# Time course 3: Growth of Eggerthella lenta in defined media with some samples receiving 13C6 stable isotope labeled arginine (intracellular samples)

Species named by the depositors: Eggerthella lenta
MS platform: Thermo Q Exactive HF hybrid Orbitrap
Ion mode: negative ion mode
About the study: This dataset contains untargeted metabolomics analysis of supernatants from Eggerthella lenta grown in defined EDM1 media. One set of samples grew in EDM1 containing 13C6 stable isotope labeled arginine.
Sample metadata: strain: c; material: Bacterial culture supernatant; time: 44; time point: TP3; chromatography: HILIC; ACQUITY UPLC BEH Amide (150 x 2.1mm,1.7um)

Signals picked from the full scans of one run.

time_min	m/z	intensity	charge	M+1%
4.86	146.9235	1.4e5	-	-
4.86	329.0855	6.4e4	-	-
4.86	190.8787	2.8e4	-	-
4.86	214.9351	2.4e4	-	-
4.86	214.8682	2.3e4	-	-
4.86	175.0613	2.3e4	-	-
4.86	190.9747	2.3e4	-	-
4.86	187.8122	2.1e4	-	-
4.86	190.9184	2.0e4	-	-
4.86	146.9688	2.0e4	-	-
4.86	187.9061	1.8e4	-	-
4.86	82.9542	1.3e4	-	-
4.87	359.1254	3.7e4	-	-
4.87	214.8236	3.2e4	-	-
4.87	190.8811	3.1e4	-	-
4.87	112.9640	2.6e4	-	-
4.87	104.9281	2.2e4	-	-
4.87	241.8321	1.7e4	-	-
4.87	88.0089	1.7e4	-	-
4.87	105.9695	1.7e4	-	-
4.87	95.0252	1.6e4	-	-
4.87	337.8618	1.6e4	-	-
4.87	241.9650	1.3e4	-	-
4.89	61.0102	1.6e4	-	-
4.91	180.9191	4.4e4	-	-
4.91	223.9122	1.9e4	-	-
4.91	184.9150	1.5e4	-	-
4.92	482.7902	2.2e4	-	-
4.92	157.8719	1.4e4	-	-
4.92	173.1045	1.3e4	-	-
4.93	112.0517	1.5e4	-	-
4.95	116.9286	1.9e5	-	-
4.95	90.9336	6.2e4	-	-
4.95	135.0107	6.0e4	-	-
4.95	61.9975	4.5e4	-	-
4.95	98.9069	4.5e4	-	-
4.95	146.9713	2.5e4	-	-
4.95	155.8742	2.4e4	-	-
4.95	206.9219	2.0e4	-	-
4.95	190.8885	1.9e4	-	-
4.95	100.9535	1.9e4	-	-
4.96	91.0204	4.8e4	-	-
4.97	138.9876	1.4e4	-	-
4.98	140.9862	6.1e4	-	-
4.98	190.9248	4.7e4	-	-
4.98	301.1593	3.0e4	-	-
4.98	112.9638	2.7e4	-	-
4.98	225.8976	2.4e4	-	-
4.98	335.8623	2.3e4	-	-
4.98	486.7668	2.0e4	-	-
4.98	194.0824	2.0e4	-	-
4.98	370.8395	2.0e4	-	-
4.98	357.8265	1.6e4	-	-
4.98	390.8380	1.4e4	-	-
4.98	260.9165	1.4e4	-	-
4.98	216.8191	1.3e4	-	-
4.98	214.0815	1.3e4	-	-
4.99	90.9880	5.5e4	-	-
4.99	145.0255	2.0e4	-	-
4.99	334.8639	1.9e4	-	-
4.99	328.8287	1.5e4	-	-
5.00	118.0510	1.5e5	-	-
5.00	336.8590	1.4e5	-	-
5.00	170.8842	9.6e4	-	-
5.00	275.9062	4.0e4	-	-
5.00	103.9202	3.7e4	-	-
5.00	141.0306	3.5e4	-	-
5.00	212.0198	2.5e4	-	-
5.00	161.0457	2.3e4	-	-
5.00	384.8464	2.0e4	-	-
5.00	324.8466	1.9e4	-	-
5.00	211.9147	1.6e4	-	-
5.02	116.9286	1.6e5	-	-
5.02	213.8835	7.4e4	-	-
5.02	179.1247	4.9e4	-	-
5.02	307.8562	4.6e4	-	-
5.02	285.9088	4.0e4	-	-
5.02	326.8302	3.0e4	-	-
5.02	387.2872	1.7e4	-	-
5.02	100.9051	1.6e4	-	-
5.02	190.9388	1.4e4	-	-
5.02	210.8843	1.3e4	-	-
5.04	214.9354	2.8e4	-	-
5.05	146.9713	2.5e4	-	-
5.05	214.8924	1.8e4	-	-
5.07	336.0376	3.6e4	-	-
5.08	103.0038	3.1e4	-	-
5.09	91.0004	1.9e4	-	-
5.09	125.8992	1.6e4	-	-
5.09	282.9147	1.4e4	-	-
5.11	75.0088	4.8e4	-	-
5.11	187.9077	3.3e4	-	-
5.11	194.1035	2.9e4	-	-
5.11	219.8456	2.9e4	-	-
5.11	189.9057	1.9e4	-	-
5.11	248.9340	1.9e4	-	-
5.11	261.8927	1.8e4	-	-
5.11	255.8957	1.6e4	-	-
5.11	217.8656	1.6e4	-	-
5.12	91.0067	2.2e4	-	-
